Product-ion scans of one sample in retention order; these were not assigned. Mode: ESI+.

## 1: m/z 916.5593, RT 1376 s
245.2261 (rel. 2); 263.2369 (rel. 2); 337.0237 (rel. 2); 393.0863 (rel. 7); 469.1165 (rel. 2); 525.1799 (rel. 24); 581.2426 (rel. 100); 637.3056 (rel. 30)

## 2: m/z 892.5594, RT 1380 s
256.2633 (rel. 13); 337.0233 (rel. 2); 393.0862 (rel. 6); 469.1168 (rel. 2); 525.1799 (rel. 22); 581.2425 (rel. 100); 637.3054 (rel. 30)

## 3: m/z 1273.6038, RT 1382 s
337.0170 (rel. 1); 469.2366 (rel. 5); 525.2062 (rel. 18); 581.2563 (rel. 45); 637.3121 (rel. 100)

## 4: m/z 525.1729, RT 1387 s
141.0703 (rel. 6); 147.1173 (rel. 1); 159.0809 (rel. 2); 169.0766 (rel. 2); 175.0159 (rel. 2); 227.0476 (rel. 6); 239.0474 (rel. 35); 240.0507 (rel. 3); 283.1100 (rel. 5); 295.1101 (rel. 4); 313.1207 (rel. 2); 337.0246 (rel. 19); 338.0279 (rel. 2); 393.0875 (rel. 6); 413.0558 (rel. 12); 414.0591 (rel. 2); 469.1187 (rel. 100); 470.1219 (rel. 20)

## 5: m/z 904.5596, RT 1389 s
268.2633 (rel. 2); 337.0237 (rel. 2); 393.0861 (rel. 6); 469.1163 (rel. 2); 525.1794 (rel. 22); 581.2421 (rel. 100); 637.3050 (rel. 32)

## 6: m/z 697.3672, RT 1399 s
173.9584 (rel. 3); 186.2241 (rel. 3); 200.8935 (rel. 2); 219.2317 (rel. 2); 343.1934 (rel. 2); 353.7827 (rel. 2); 421.9625 (rel. 2); 457.4411 (rel. 2); 486.4865 (rel. 3); 494.8476 (rel. 2); 525.1801 (rel. 7); 577.5163 (rel. 5); 581.2421 (rel. 100); 599.5006 (rel. 4); 631.2473 (rel. 2); 637.3042 (rel. 82); 659.2833 (rel. 14); 660.2988 (rel. 3)

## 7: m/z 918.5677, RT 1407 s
263.2981 (rel. 2); 280.2355 (rel. 4); 281.2679 (rel. 5); 282.2253 (rel. 4); 581.2959 (rel. 3); 582.3035 (rel. 8); 583.3170 (rel. 7); 637.4310 (rel. 32); 638.3828 (rel. 80); 639.3871 (rel. 100); 830.7341 (rel. 1); 831.6596 (rel. 3)

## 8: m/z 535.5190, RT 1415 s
245.1980 (rel. 4); 256.2317 (rel. 14); 263.2379 (rel. 9); 278.2132 (rel. 15); 279.2464 (rel. 25); 280.2482 (rel. 100); 281.1232 (rel. 3); 475.4289 (rel. 2); 477.4525 (rel. 1); 490.4683 (rel. 1); 517.5383 (rel. 8); 518.5739 (rel. 2); 519.1984 (rel. 2)

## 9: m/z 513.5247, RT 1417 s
133.0995 (rel. 3); 164.0111 (rel. 3); 213.7827 (rel. 3); 256.2636 (rel. 51); 257.2670 (rel. 100); 258.2701 (rel. 57); 276.1133 (rel. 3); 297.8107 (rel. 3); 312.2962 (rel. 4); 368.0309 (rel. 2); 368.0511 (rel. 2); 393.2190 (rel. 2); 402.0056 (rel. 3); 407.0419 (rel. 3); 428.3370 (rel. 2); 488.4957 (rel. 3); 505.2365 (rel. 3)

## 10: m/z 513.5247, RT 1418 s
256.2255 (rel. 53); 257.2238 (rel. 100); 258.2092 (rel. 56)

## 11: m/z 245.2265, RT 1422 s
109.1084 (rel. 11); 121.1245 (rel. 42); 123.1067 (rel. 21); 133.0441 (rel. 57); 135.0425 (rel. 52); 137.1259 (rel. 11); 147.1205 (rel. 69); 149.1525 (rel. 24); 161.0676 (rel. 100); 163.0982 (rel. 52); 171.2109 (rel. 6); 175.0750 (rel. 84); 175.9762 (rel. 10); 189.1668 (rel. 48); 199.1907 (rel. 12); 203.0916 (rel. 29); 217.2706 (rel. 9); 228.1689 (rel. 5)

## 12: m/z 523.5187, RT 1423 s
104.1067 (rel. 36); 140.8980 (rel. 2); 155.8506 (rel. 3); 184.0732 (rel. 100); 227.1225 (rel. 3); 243.1030 (rel. 5); 246.7498 (rel. 3); 256.2632 (rel. 7); 268.2629 (rel. 10); 349.8373 (rel. 3); 400.1678 (rel. 3); 460.0672 (rel. 2); 506.3587 (rel. 23)

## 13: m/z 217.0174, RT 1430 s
111.0157 (rel. 3); 114.9622 (rel. 18); 119.1462 (rel. 10); 147.1111 (rel. 6); 155.1285 (rel. 18); 156.9852 (rel. 100); 159.0609 (rel. 9); 173.1566 (rel. 17); 174.9925 (rel. 31); 189.2430 (rel. 6); 199.0924 (rel. 31); 200.1785 (rel. 13)

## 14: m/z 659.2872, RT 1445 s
285.1100 (rel. 12); 321.3713 (rel. 13); 360.2923 (rel. 15); 377.4325 (rel. 23); 392.4569 (rel. 16); 459.3802 (rel. 18); 465.4546 (rel. 18); 476.8346 (rel. 13); 520.5414 (rel. 15); 527.5112 (rel. 23); 547.4984 (rel. 13); 574.2949 (rel. 26); 599.4531 (rel. 24); 601.6223 (rel. 18); 605.5097 (rel. 13); 623.5844 (rel. 19); 641.6235 (rel. 100); 642.6017 (rel. 41)

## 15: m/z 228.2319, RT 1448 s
102.0410 (rel. 10); 120.0217 (rel. 5); 128.1321 (rel. 19); 129.1515 (rel. 7); 135.0570 (rel. 6); 139.1262 (rel. 2); 144.0588 (rel. 2); 154.9976 (rel. 13); 164.0776 (rel. 4); 168.1930 (rel. 8); 170.1122 (rel. 4); 175.1658 (rel. 52); 183.2019 (rel. 4); 186.0703 (rel. 5); 187.9987 (rel. 4); 193.1382 (rel. 72); 210.1369 (rel. 43); 211.1888 (rel. 100)

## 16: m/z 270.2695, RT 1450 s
97.0681 (rel. 3); 98.0376 (rel. 3); 99.9087 (rel. 3); 105.0453 (rel. 3); 123.0999 (rel. 5); 126.0652 (rel. 3); 130.1055 (rel. 6); 152.1244 (rel. 3); 155.1800 (rel. 4); 165.1211 (rel. 3); 207.0325 (rel. 12); 208.1541 (rel. 3); 217.1147 (rel. 4); 225.2375 (rel. 3); 228.2460 (rel. 5); 235.1935 (rel. 34); 252.1693 (rel. 29); 253.2469 (rel. 100)

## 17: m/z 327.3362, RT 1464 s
92.0524 (rel. 17); 98.9840 (rel. 100); 165.8190 (rel. 17); 327.3369 (rel. 45)

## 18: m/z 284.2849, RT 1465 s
82.0675 (rel. 2); 111.1318 (rel. 3); 124.1560 (rel. 3); 128.0877 (rel. 2); 149.1544 (rel. 2); 150.1584 (rel. 3); 151.1062 (rel. 3); 164.1375 (rel. 3); 165.1542 (rel. 3); 171.1463 (rel. 3); 185.1714 (rel. 3); 186.2281 (rel. 2); 199.1680 (rel. 2); 227.2693 (rel. 2); 247.2551 (rel. 7); 249.2444 (rel. 59); 266.2404 (rel. 51); 267.2698 (rel. 100)

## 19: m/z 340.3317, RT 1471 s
97.1135 (rel. 3); 111.0943 (rel. 6); 121.0727 (rel. 8); 137.0852 (rel. 8); 185.9360 (rel. 8); 197.2100 (rel. 6); 208.9391 (rel. 4); 228.2848 (rel. 4); 230.1451 (rel. 4); 234.1725 (rel. 7); 245.2314 (rel. 10); 267.9771 (rel. 4); 282.2870 (rel. 9); 296.2724 (rel. 7); 298.3519 (rel. 14); 305.2545 (rel. 8); 322.3353 (rel. 100); 325.0616 (rel. 18)

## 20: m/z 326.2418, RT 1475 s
97.0554 (rel. 6); 123.0350 (rel. 3); 127.0828 (rel. 3); 130.0293 (rel. 5); 140.0908 (rel. 3); 145.1878 (rel. 5); 166.2015 (rel. 3); 178.2068 (rel. 4); 251.1552 (rel. 19); 256.2456 (rel. 5); 265.2563 (rel. 5); 267.2657 (rel. 5); 268.2862 (rel. 6); 290.3634 (rel. 11); 296.3649 (rel. 9); 307.1789 (rel. 5); 308.2795 (rel. 100); 309.2976 (rel. 55)

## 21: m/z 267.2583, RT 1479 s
81.0871 (rel. 6); 95.0841 (rel. 8); 96.0199 (rel. 6); 96.9909 (rel. 9); 109.0651 (rel. 5); 110.0955 (rel. 7); 111.0073 (rel. 7); 136.0170 (rel. 7); 137.0266 (rel. 5); 149.0373 (rel. 10); 150.0630 (rel. 7); 151.1068 (rel. 6); 152.0967 (rel. 8); 164.0978 (rel. 6); 166.1498 (rel. 5); 192.1231 (rel. 6); 248.2267 (rel. 100); 249.2435 (rel. 35)

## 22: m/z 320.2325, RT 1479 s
95.0853 (rel. 48); 105.0977 (rel. 29); 109.1004 (rel. 39); 113.8394 (rel. 27); 123.1164 (rel. 46); 128.9535 (rel. 100); 147.9282 (rel. 32); 154.1093 (rel. 28); 169.0284 (rel. 27); 170.0256 (rel. 34); 178.1701 (rel. 30); 238.0596 (rel. 34); 275.1093 (rel. 28); 293.8712 (rel. 33); 302.2912 (rel. 67)

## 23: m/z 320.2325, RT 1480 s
127.0361 (rel. 10); 139.0357 (rel. 12); 150.1313 (rel. 11); 166.1715 (rel. 9); 193.9940 (rel. 12); 204.1351 (rel. 9); 205.2036 (rel. 11); 232.2854 (rel. 12); 236.2364 (rel. 11); 245.0956 (rel. 12); 257.0802 (rel. 18); 260.1614 (rel. 11); 263.2663 (rel. 18); 269.2499 (rel. 19); 278.0208 (rel. 12); 292.3311 (rel. 17); 302.2491 (rel. 44); 303.1304 (rel. 100)

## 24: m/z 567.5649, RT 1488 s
248.2869 (rel. 2); 249.1255 (rel. 5); 265.1884 (rel. 2); 266.2927 (rel. 3); 268.2559 (rel. 3); 282.1956 (rel. 18); 283.2380 (rel. 79); 284.2282 (rel. 100); 285.2313 (rel. 70); 286.2292 (rel. 20); 379.4114 (rel. 2); 493.5406 (rel. 2); 495.4095 (rel. 8); 507.4657 (rel. 5); 509.4733 (rel. 3); 511.4134 (rel. 3); 521.4091 (rel. 2); 549.4566 (rel. 10)

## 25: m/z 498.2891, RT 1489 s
195.0880 (rel. 1); 216.9848 (rel. 100); 253.9899 (rel. 2); 297.2946 (rel. 1); 304.3399 (rel. 11); 355.2084 (rel. 1); 358.3929 (rel. 2); 366.1536 (rel. 2); 368.3725 (rel. 2); 379.4212 (rel. 1); 438.4469 (rel. 1); 442.3375 (rel. 1); 462.4600 (rel. 2); 463.4754 (rel. 1); 467.4312 (rel. 1); 479.3560 (rel. 2); 480.4426 (rel. 20); 481.5315 (rel. 8)

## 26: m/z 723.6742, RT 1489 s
95.9347 (rel. 6); 101.0374 (rel. 7); 120.9661 (rel. 7); 146.9828 (rel. 8); 156.8003 (rel. 7); 184.0722 (rel. 11); 301.2518 (rel. 100); 301.7536 (rel. 28); 322.7299 (rel. 6); 344.1929 (rel. 22); 362.2047 (rel. 8); 442.3899 (rel. 8); 485.7680 (rel. 7); 500.9009 (rel. 8); 603.5327 (rel. 22); 625.5153 (rel. 16); 694.3444 (rel. 9); 707.7767 (rel. 8)

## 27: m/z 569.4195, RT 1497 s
282.3444 (rel. 6); 285.2253 (rel. 9); 287.3479 (rel. 9); 288.2439 (rel. 100); 289.0027 (rel. 6); 309.2811 (rel. 4); 418.4871 (rel. 3); 427.7436 (rel. 3); 428.6975 (rel. 15); 429.3736 (rel. 6); 484.1258 (rel. 6); 509.3668 (rel. 4); 510.3479 (rel. 5); 533.4760 (rel. 10); 534.6068 (rel. 3); 551.5779 (rel. 21); 552.5121 (rel. 4); 560.8274 (rel. 5)

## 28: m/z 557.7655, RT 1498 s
296.3317 (rel. 16); 309.2216 (rel. 22); 311.2878 (rel. 25); 411.3401 (rel. 19); 417.4756 (rel. 29); 427.7399 (rel. 21); 460.1853 (rel. 20); 469.5289 (rel. 24); 483.5706 (rel. 41); 497.4039 (rel. 29); 499.5161 (rel. 20); 507.4854 (rel. 18); 512.4940 (rel. 18); 515.4632 (rel. 74); 523.2742 (rel. 30); 539.4752 (rel. 100); 540.4370 (rel. 88); 541.4201 (rel. 32)

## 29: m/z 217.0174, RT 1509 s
129.0219 (rel. 13); 130.1077 (rel. 7); 147.1001 (rel. 7); 155.0785 (rel. 48); 157.0678 (rel. 100); 173.0692 (rel. 81); 174.1458 (rel. 9); 175.2151 (rel. 27); 199.0968 (rel. 25); 200.1118 (rel. 8)

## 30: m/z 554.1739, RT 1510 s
255.2235 (rel. 1); 270.1868 (rel. 3); 271.2183 (rel. 6); 272.2819 (rel. 4); 273.2385 (rel. 2); 282.3214 (rel. 5); 283.2471 (rel. 8); 284.3421 (rel. 11); 285.3208 (rel. 3); 327.2178 (rel. 3); 343.4071 (rel. 2); 369.3932 (rel. 2); 449.3694 (rel. 1); 469.2354 (rel. 2); 519.4819 (rel. 2); 535.6051 (rel. 2); 536.4700 (rel. 12); 537.4924 (rel. 100)

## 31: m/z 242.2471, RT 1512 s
87.9708 (rel. 17); 99.1090 (rel. 5); 102.0549 (rel. 14); 119.1130 (rel. 14); 136.9672 (rel. 10); 140.1021 (rel. 4); 154.1285 (rel. 8); 170.0637 (rel. 12); 172.1664 (rel. 8); 179.1786 (rel. 16); 182.1769 (rel. 8); 184.8575 (rel. 10); 189.2132 (rel. 8); 200.1016 (rel. 4); 204.2256 (rel. 4); 206.1230 (rel. 16); 224.2698 (rel. 87); 225.1906 (rel. 100)

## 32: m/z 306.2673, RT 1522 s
135.0720 (rel. 8); 148.9764 (rel. 9); 149.9647 (rel. 3); 163.1292 (rel. 5); 164.1973 (rel. 3); 175.1236 (rel. 6); 189.0307 (rel. 6); 194.1027 (rel. 3); 198.1568 (rel. 3); 205.1684 (rel. 8); 218.1397 (rel. 8); 224.2671 (rel. 3); 236.1113 (rel. 6); 261.3145 (rel. 5); 271.1986 (rel. 43); 271.8503 (rel. 3); 288.2151 (rel. 27); 289.2073 (rel. 100)

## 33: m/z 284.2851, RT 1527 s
83.0825 (rel. 2); 111.0590 (rel. 2); 112.1140 (rel. 2); 114.0807 (rel. 2); 136.1262 (rel. 2); 142.1214 (rel. 2); 150.1506 (rel. 3); 151.1521 (rel. 2); 157.1130 (rel. 2); 170.0540 (rel. 2); 178.1523 (rel. 2); 185.1061 (rel. 3); 200.2348 (rel. 2); 228.2585 (rel. 2); 248.2191 (rel. 20); 249.2528 (rel. 49); 266.2399 (rel. 34); 267.2426 (rel. 100)

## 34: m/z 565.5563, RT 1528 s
247.2747 (rel. 1); 248.2387 (rel. 2); 249.3042 (rel. 1); 265.2198 (rel. 2); 266.3080 (rel. 4); 267.2526 (rel. 2); 282.2802 (rel. 52); 283.2871 (rel. 100); 284.2531 (rel. 56); 547.6066 (rel. 1)

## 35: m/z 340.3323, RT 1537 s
95.0176 (rel. 4); 123.0046 (rel. 4); 137.0880 (rel. 5); 178.1786 (rel. 5); 262.2315 (rel. 7); 262.9161 (rel. 3); 265.3089 (rel. 8); 267.2322 (rel. 3); 269.2267 (rel. 18); 280.2894 (rel. 6); 287.2108 (rel. 6); 298.3709 (rel. 6); 304.2417 (rel. 4); 305.6916 (rel. 6); 309.3555 (rel. 21); 310.3517 (rel. 3); 322.3797 (rel. 100); 325.2674 (rel. 8)

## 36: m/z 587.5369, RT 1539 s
282.2912 (rel. 14); 306.2385 (rel. 15); 312.2632 (rel. 10); 421.3666 (rel. 13); 440.4223 (rel. 12); 457.3774 (rel. 19); 469.4872 (rel. 19); 515.7025 (rel. 10); 527.4460 (rel. 19); 529.5754 (rel. 30); 530.4394 (rel. 45); 531.3248 (rel. 100); 532.3533 (rel. 17); 543.1306 (rel. 10); 559.5627 (rel. 18); 569.4865 (rel. 81); 570.4658 (rel. 31); 572.2733 (rel. 23)

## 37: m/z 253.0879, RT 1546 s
107.1288 (rel. 2); 135.1466 (rel. 2); 151.1614 (rel. 2); 153.8249 (rel. 3); 155.1204 (rel. 6); 156.8277 (rel. 3); 163.2143 (rel. 6); 165.1977 (rel. 3); 177.1874 (rel. 5); 181.1656 (rel. 5); 193.1767 (rel. 42); 194.9957 (rel. 42); 209.2119 (rel. 3); 211.0379 (rel. 32); 217.2273 (rel. 17); 218.1253 (rel. 3); 235.2670 (rel. 100); 236.2848 (rel. 12)

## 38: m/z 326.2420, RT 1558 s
298.3091 (rel. 1); 308.2938 (rel. 1); 326.2429 (rel. 100)

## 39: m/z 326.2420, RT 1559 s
109.1322 (rel. 3); 134.8225 (rel. 3); 175.0170 (rel. 4); 183.1622 (rel. 7); 211.9260 (rel. 3); 222.2463 (rel. 3); 224.1880 (rel. 3); 244.1281 (rel. 3); 249.2528 (rel. 3); 251.0819 (rel. 7); 265.1830 (rel. 4); 266.2207 (rel. 7); 280.2847 (rel. 9); 281.3129 (rel. 7); 282.3247 (rel. 3); 290.3484 (rel. 14); 308.2733 (rel. 100); 309.2903 (rel. 20)

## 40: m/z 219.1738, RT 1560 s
57.0374 (rel. 10); 107.0617 (rel. 24); 121.1164 (rel. 31); 135.1050 (rel. 68); 137.1239 (rel. 36); 149.1705 (rel. 100); 159.1670 (rel. 12); 163.1261 (rel. 21); 173.1479 (rel. 8); 177.2118 (rel. 32); 178.1843 (rel. 4); 201.1950 (rel. 50); 202.2321 (rel. 4); 203.1825 (rel. 5)

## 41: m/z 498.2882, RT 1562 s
216.9268 (rel. 100); 273.1630 (rel. 5); 296.9873 (rel. 3); 304.2776 (rel. 3); 326.1298 (rel. 3); 381.3255 (rel. 4); 393.7410 (rel. 4); 399.4642 (rel. 3); 416.2941 (rel. 3); 435.4984 (rel. 4); 438.2975 (rel. 7); 452.7367 (rel. 4); 453.5135 (rel. 5); 479.8210 (rel. 4); 480.5002 (rel. 25); 481.4090 (rel. 23); 489.3407 (rel. 4); 490.0432 (rel. 4)

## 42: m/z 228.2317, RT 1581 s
95.0905 (rel. 3); 97.0807 (rel. 4); 104.9890 (rel. 1); 109.1152 (rel. 2); 111.0749 (rel. 3); 115.0351 (rel. 2); 127.0611 (rel. 2); 128.1056 (rel. 1); 129.0530 (rel. 3); 133.0685 (rel. 1); 135.1009 (rel. 2); 147.0987 (rel. 1); 155.1097 (rel. 2); 175.0695 (rel. 37); 193.1018 (rel. 95); 210.1578 (rel. 13); 211.1159 (rel. 100)

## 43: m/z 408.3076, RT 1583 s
178.2164 (rel. 2); 206.1880 (rel. 2); 220.1247 (rel. 19); 221.1384 (rel. 84); 222.2214 (rel. 14); 247.9241 (rel. 7); 249.1466 (rel. 29); 250.1757 (rel. 100); 266.1812 (rel. 70); 294.1563 (rel. 5); 326.3964 (rel. 7); 327.3164 (rel. 2); 334.3011 (rel. 8); 362.3758 (rel. 69); 363.3839 (rel. 38); 389.4310 (rel. 2); 390.4154 (rel. 13); 391.3507 (rel. 8)

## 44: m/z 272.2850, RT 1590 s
88.0234 (rel. 7); 98.0853 (rel. 17); 99.9786 (rel. 18); 103.1059 (rel. 31); 134.9326 (rel. 5); 189.1068 (rel. 8); 194.0730 (rel. 17); 210.2590 (rel. 9); 216.0618 (rel. 26); 230.2040 (rel. 36); 244.2144 (rel. 11); 255.2850 (rel. 100)

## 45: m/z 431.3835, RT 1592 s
98.9838 (rel. 54); 128.9527 (rel. 6); 188.9679 (rel. 3); 208.9528 (rel. 16); 210.9498 (rel. 6); 224.1055 (rel. 2); 284.1229 (rel. 3); 311.2935 (rel. 29); 312.2977 (rel. 100); 343.0161 (rel. 5); 361.0258 (rel. 4); 362.8319 (rel. 3); 384.3655 (rel. 2); 389.7042 (rel. 3)

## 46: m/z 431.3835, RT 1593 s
94.9875 (rel. 4); 107.0237 (rel. 4); 131.0594 (rel. 6); 149.1186 (rel. 4); 163.1096 (rel. 10); 173.0789 (rel. 33); 181.1935 (rel. 5); 191.0933 (rel. 8); 198.2395 (rel. 6); 209.2030 (rel. 11); 226.2328 (rel. 8); 227.2505 (rel. 5); 228.1784 (rel. 23); 244.0831 (rel. 100); 318.9788 (rel. 5); 321.0271 (rel. 9); 386.4344 (rel. 4); 413.3423 (rel. 6)

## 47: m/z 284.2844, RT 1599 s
111.0910 (rel. 2); 122.1194 (rel. 1); 123.1344 (rel. 2); 135.9987 (rel. 3); 138.1114 (rel. 2); 143.0658 (rel. 2); 150.1716 (rel. 2); 151.1195 (rel. 2); 171.1770 (rel. 2); 178.0154 (rel. 2); 185.1908 (rel. 2); 186.1681 (rel. 2); 214.2328 (rel. 2); 247.2257 (rel. 6); 248.2549 (rel. 7); 249.3003 (rel. 51); 266.2281 (rel. 16); 267.2228 (rel. 100)

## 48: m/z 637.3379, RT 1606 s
147.1166 (rel. 1); 165.0311 (rel. 15); 229.0991 (rel. 2); 239.0831 (rel. 2); 241.0626 (rel. 8); 297.1250 (rel. 13); 337.0239 (rel. 2); 353.1876 (rel. 100); 393.0865 (rel. 8); 469.1118 (rel. 1); 469.1560 (rel. 2); 525.1626 (rel. 10); 525.2255 (rel. 22); 581.2103 (rel. 18); 581.2870 (rel. 88); 637.3418 (rel. 96)

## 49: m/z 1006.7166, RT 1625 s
259.1502 (rel. 26); 273.1204 (rel. 41); 277.1740 (rel. 100); 291.2141 (rel. 71); 293.1945 (rel. 28); 295.1886 (rel. 89); 351.3408 (rel. 52); 515.4965 (rel. 35); 517.4108 (rel. 28); 529.5110 (rel. 31); 531.2861 (rel. 28); 543.5059 (rel. 39); 549.3764 (rel. 32); 627.6288 (rel. 56); 645.4355 (rel. 58); 659.5186 (rel. 41); 775.5906 (rel. 27); 989.8672 (rel. 27)

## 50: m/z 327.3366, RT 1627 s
133.0426 (rel. 18); 137.0656 (rel. 10); 153.0831 (rel. 9); 174.9160 (rel. 11); 183.1514 (rel. 17); 197.0148 (rel. 9); 201.1853 (rel. 13); 219.2428 (rel. 11); 241.9717 (rel. 10); 251.0461 (rel. 100); 253.2042 (rel. 14); 255.3221 (rel. 26); 267.1851 (rel. 14); 281.1918 (rel. 12); 285.2682 (rel. 46); 292.1525 (rel. 11); 310.3459 (rel. 23); 311.3470 (rel. 17)

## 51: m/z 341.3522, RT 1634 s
90.9986 (rel. 6); 95.0854 (rel. 9); 128.9535 (rel. 77); 147.8484 (rel. 6); 167.9567 (rel. 6); 183.0610 (rel. 8); 271.2816 (rel. 10); 298.1610 (rel. 6); 313.3273 (rel. 8); 324.9861 (rel. 100); 325.9864 (rel. 32)

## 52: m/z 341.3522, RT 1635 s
93.9824 (rel. 10); 95.0033 (rel. 7); 110.9175 (rel. 5); 135.1526 (rel. 12); 165.1899 (rel. 5); 206.1814 (rel. 8); 209.1579 (rel. 7); 240.1076 (rel. 8); 267.3205 (rel. 13); 278.2130 (rel. 6); 281.2874 (rel. 16); 282.2918 (rel. 14); 296.3049 (rel. 22); 297.3704 (rel. 9); 323.3130 (rel. 100); 324.2994 (rel. 27); 325.0488 (rel. 43); 326.1028 (rel. 34)

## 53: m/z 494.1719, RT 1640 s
321.3398 (rel. 5); 325.3089 (rel. 9); 340.3598 (rel. 16); 364.2786 (rel. 3); 402.4760 (rel. 3); 405.9496 (rel. 4); 409.3057 (rel. 6); 431.3862 (rel. 15); 434.2812 (rel. 7); 440.3872 (rel. 4); 448.4266 (rel. 8); 449.5403 (rel. 6); 451.3373 (rel. 3); 458.5254 (rel. 7); 475.3807 (rel. 100); 476.4124 (rel. 70); 477.4653 (rel. 7); 483.1002 (rel. 4)

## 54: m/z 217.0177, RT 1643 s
110.9668 (rel. 4); 114.1074 (rel. 5); 115.0535 (rel. 5); 129.0889 (rel. 3); 130.1174 (rel. 6); 145.0214 (rel. 4); 155.1805 (rel. 53); 155.8549 (rel. 3); 157.0211 (rel. 100); 158.0202 (rel. 7); 160.2110 (rel. 9); 161.2047 (rel. 5); 173.1054 (rel. 36); 176.0318 (rel. 5); 199.0476 (rel. 44)

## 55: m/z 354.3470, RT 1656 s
95.0852 (rel. 4); 97.1012 (rel. 4); 103.0751 (rel. 100); 109.1007 (rel. 4); 111.1170 (rel. 3); 119.0696 (rel. 4); 123.1172 (rel. 2); 128.9536 (rel. 3); 163.1336 (rel. 6); 263.0129 (rel. 3); 267.0001 (rel. 6); 268.9726 (rel. 2); 285.0094 (rel. 11); 295.3005 (rel. 8); 326.3425 (rel. 10); 336.3619 (rel. 36); 347.3554 (rel. 3); 351.3797 (rel. 3)

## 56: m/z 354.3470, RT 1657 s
102.9642 (rel. 77); 109.1008 (rel. 3); 128.8761 (rel. 4); 151.1942 (rel. 2); 174.9608 (rel. 33); 198.1311 (rel. 4); 244.1747 (rel. 3); 265.2593 (rel. 5); 266.9362 (rel. 3); 281.2643 (rel. 3); 294.0777 (rel. 4); 296.2867 (rel. 3); 309.9355 (rel. 3); 318.1784 (rel. 4); 326.3938 (rel. 7); 335.1227 (rel. 3); 336.3649 (rel. 100); 337.3671 (rel. 43)

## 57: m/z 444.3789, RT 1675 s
223.1770 (rel. 11); 283.2328 (rel. 12); 299.2751 (rel. 13); 311.3427 (rel. 28); 312.2837 (rel. 13); 323.1466 (rel. 14); 329.2656 (rel. 10); 345.1757 (rel. 21); 360.2419 (rel. 16); 370.1811 (rel. 13); 381.3395 (rel. 19); 384.2225 (rel. 18); 388.3567 (rel. 39); 399.3373 (rel. 14); 403.1169 (rel. 15); 423.7732 (rel. 12); 426.5128 (rel. 100); 427.3433 (rel. 61)

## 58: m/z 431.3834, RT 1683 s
95.0847 (rel. 6); 98.9839 (rel. 100); 109.1008 (rel. 7); 115.0995 (rel. 4); 128.9529 (rel. 15); 149.0449 (rel. 9); 206.9764 (rel. 7); 208.9534 (rel. 9); 253.1082 (rel. 5); 255.7390 (rel. 5); 289.2900 (rel. 4); 303.2416 (rel. 5); 311.2943 (rel. 31); 312.2981 (rel. 64); 320.1842 (rel. 5); 343.0160 (rel. 17); 361.0267 (rel. 11); 381.7497 (rel. 5)

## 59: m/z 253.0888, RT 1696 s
108.9266 (rel. 47); 116.9683 (rel. 39); 132.9627 (rel. 24); 137.0912 (rel. 12); 150.9557 (rel. 19); 168.9841 (rel. 100); 193.0024 (rel. 35); 196.1693 (rel. 75); 211.0307 (rel. 19); 235.1278 (rel. 15); 235.1663 (rel. 16); 236.1991 (rel. 19)

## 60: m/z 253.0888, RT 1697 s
69.0500 (rel. 9); 123.1139 (rel. 7); 137.1655 (rel. 4); 155.1446 (rel. 6); 165.1020 (rel. 9); 168.9235 (rel. 10); 179.1850 (rel. 5); 181.1548 (rel. 11); 193.0076 (rel. 43); 195.0846 (rel. 54); 196.1685 (rel. 14); 197.1861 (rel. 14); 211.1152 (rel. 38); 217.1985 (rel. 17); 218.1626 (rel. 9); 220.1356 (rel. 3); 235.2132 (rel. 100); 236.2257 (rel. 3)

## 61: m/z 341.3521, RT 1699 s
83.0129 (rel. 18); 95.1210 (rel. 22); 201.1188 (rel. 29); 257.2591 (rel. 31); 263.2435 (rel. 26); 267.2710 (rel. 100); 271.2924 (rel. 30); 281.1931 (rel. 31); 282.3205 (rel. 41); 285.3330 (rel. 71); 294.3119 (rel. 38); 296.2477 (rel. 18); 299.2063 (rel. 29); 313.3733 (rel. 84); 321.3910 (rel. 19); 325.0951 (rel. 71); 326.1234 (rel. 24); 331.8423 (rel. 25)

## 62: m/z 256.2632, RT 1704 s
102.0276 (rel. 21); 125.1538 (rel. 9); 125.9741 (rel. 6); 127.1411 (rel. 15); 135.0907 (rel. 25); 137.0962 (rel. 10); 139.1317 (rel. 7); 156.1758 (rel. 8); 161.0382 (rel. 6); 197.1658 (rel. 22); 199.0776 (rel. 7); 200.0700 (rel. 6); 213.1571 (rel. 8); 220.1328 (rel. 44); 221.2319 (rel. 48); 228.2381 (rel. 8); 238.2360 (rel. 100); 239.1672 (rel. 76)

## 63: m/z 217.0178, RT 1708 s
82.9641 (rel. 16); 111.0949 (rel. 10); 113.9922 (rel. 7); 115.0460 (rel. 12); 128.0006 (rel. 4); 133.0507 (rel. 14); 135.0594 (rel. 36); 140.1405 (rel. 9); 149.0995 (rel. 12); 155.0334 (rel. 62); 157.0878 (rel. 59); 157.9743 (rel. 17); 161.1559 (rel. 13); 173.0927 (rel. 100); 189.1485 (rel. 13); 199.0727 (rel. 88)

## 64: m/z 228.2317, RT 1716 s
86.1140 (rel. 4); 88.1052 (rel. 7); 122.1345 (rel. 3); 128.1463 (rel. 40); 128.9186 (rel. 8); 150.0953 (rel. 6); 172.2157 (rel. 6); 182.1652 (rel. 6); 183.1906 (rel. 6); 192.1829 (rel. 13); 193.1676 (rel. 30); 199.1457 (rel. 3); 211.1908 (rel. 100); 212.0940 (rel. 21)

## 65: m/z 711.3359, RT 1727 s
369.3132 (rel. 47); 396.9322 (rel. 14); 468.1866 (rel. 15); 526.4603 (rel. 14); 531.4077 (rel. 22); 591.7845 (rel. 28); 600.5573 (rel. 17); 613.5747 (rel. 29); 620.6293 (rel. 15); 626.2371 (rel. 24); 627.0072 (rel. 19); 648.4789 (rel. 18); 652.9011 (rel. 44); 653.5280 (rel. 100); 655.5446 (rel. 62); 656.5076 (rel. 19); 693.6085 (rel. 85); 694.7298 (rel. 16)

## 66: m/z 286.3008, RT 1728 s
98.0689 (rel. 7); 106.0296 (rel. 7); 109.0298 (rel. 6); 112.0899 (rel. 9); 116.8661 (rel. 6); 123.1267 (rel. 8); 137.1729 (rel. 6); 150.0349 (rel. 11); 209.1832 (rel. 7); 222.8585 (rel. 6); 224.9782 (rel. 13); 226.1587 (rel. 11); 243.0872 (rel. 9); 244.1223 (rel. 18); 251.2419 (rel. 7); 254.2596 (rel. 8); 268.2990 (rel. 45); 269.1787 (rel. 100)

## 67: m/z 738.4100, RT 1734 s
213.0592 (rel. 15); 322.1785 (rel. 4); 447.4398 (rel. 4); 498.3639 (rel. 4); 530.3718 (rel. 5); 532.4315 (rel. 4); 548.3070 (rel. 100); 549.3611 (rel. 11); 570.2505 (rel. 4); 617.7505 (rel. 8); 639.6678 (rel. 9); 653.6075 (rel. 6); 678.6244 (rel. 4); 692.3361 (rel. 3); 702.4601 (rel. 4); 718.4254 (rel. 5); 719.6490 (rel. 4); 720.5749 (rel. 8)

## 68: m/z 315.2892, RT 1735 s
114.0988 (rel. 34); 117.0698 (rel. 100); 128.9532 (rel. 73); 157.2020 (rel. 29); 163.8438 (rel. 31); 187.1094 (rel. 51); 205.9222 (rel. 31); 223.2246 (rel. 29); 225.0929 (rel. 37); 229.1652 (rel. 39); 272.1206 (rel. 42); 274.9717 (rel. 49); 297.3325 (rel. 45)

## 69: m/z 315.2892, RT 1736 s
101.0695 (rel. 6); 112.9586 (rel. 6); 117.1277 (rel. 33); 163.1102 (rel. 7); 187.1255 (rel. 6); 191.1822 (rel. 11); 231.2916 (rel. 25); 233.1841 (rel. 15); 255.2268 (rel. 11); 259.2194 (rel. 9); 269.2425 (rel. 5); 270.3095 (rel. 6); 271.2073 (rel. 10); 274.3207 (rel. 5); 280.1697 (rel. 12); 287.3516 (rel. 10); 297.3182 (rel. 100); 298.2218 (rel. 29)

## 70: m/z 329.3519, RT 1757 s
98.9840 (rel. 100); 117.0924 (rel. 11); 128.9530 (rel. 27); 153.1605 (rel. 9); 174.2218 (rel. 8); 174.9929 (rel. 14); 181.0847 (rel. 11); 181.9919 (rel. 10); 186.0271 (rel. 10); 195.0357 (rel. 36); 226.8854 (rel. 16); 229.2318 (rel. 11); 255.1210 (rel. 27); 271.7881 (rel. 12); 282.0136 (rel. 13); 301.3308 (rel. 28); 311.3127 (rel. 14)

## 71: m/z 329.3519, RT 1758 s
109.1059 (rel. 6); 137.0927 (rel. 18); 174.9918 (rel. 15); 179.1578 (rel. 7); 181.0906 (rel. 11); 209.2101 (rel. 8); 215.1065 (rel. 7); 245.1763 (rel. 11); 250.9962 (rel. 48); 252.9814 (rel. 80); 253.8492 (rel. 6); 255.2199 (rel. 9); 271.0614 (rel. 6); 273.1344 (rel. 7); 275.1402 (rel. 6); 299.6841 (rel. 8); 311.2605 (rel. 100); 312.2486 (rel. 21)

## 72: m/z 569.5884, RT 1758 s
128.9533 (rel. 4); 154.8340 (rel. 2); 164.9212 (rel. 5); 178.9319 (rel. 3); 179.9816 (rel. 2); 252.8512 (rel. 2); 265.9666 (rel. 2); 284.2945 (rel. 54); 285.2979 (rel. 100); 286.3009 (rel. 58); 310.8972 (rel. 2); 343.3274 (rel. 2); 361.2240 (rel. 2); 456.7630 (rel. 2)

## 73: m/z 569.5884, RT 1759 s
284.3206 (rel. 51); 285.3098 (rel. 100); 286.3008 (rel. 55)

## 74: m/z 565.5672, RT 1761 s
90.9732 (rel. 7); 120.9323 (rel. 6); 128.9531 (rel. 14); 186.0659 (rel. 6); 216.9591 (rel. 6); 266.8870 (rel. 6); 282.2787 (rel. 40); 284.2946 (rel. 100); 302.1845 (rel. 6); 337.2506 (rel. 6); 342.9619 (rel. 6); 416.3067 (rel. 5); 492.2698 (rel. 6)

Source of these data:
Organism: Homo sapiens
Acquired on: LTQ Orbitrap Velos
Time: 24 hours
Treatment: mock infection
Material: Calu-3 2B4 cells
Method: lipidomics, positive mode
Study: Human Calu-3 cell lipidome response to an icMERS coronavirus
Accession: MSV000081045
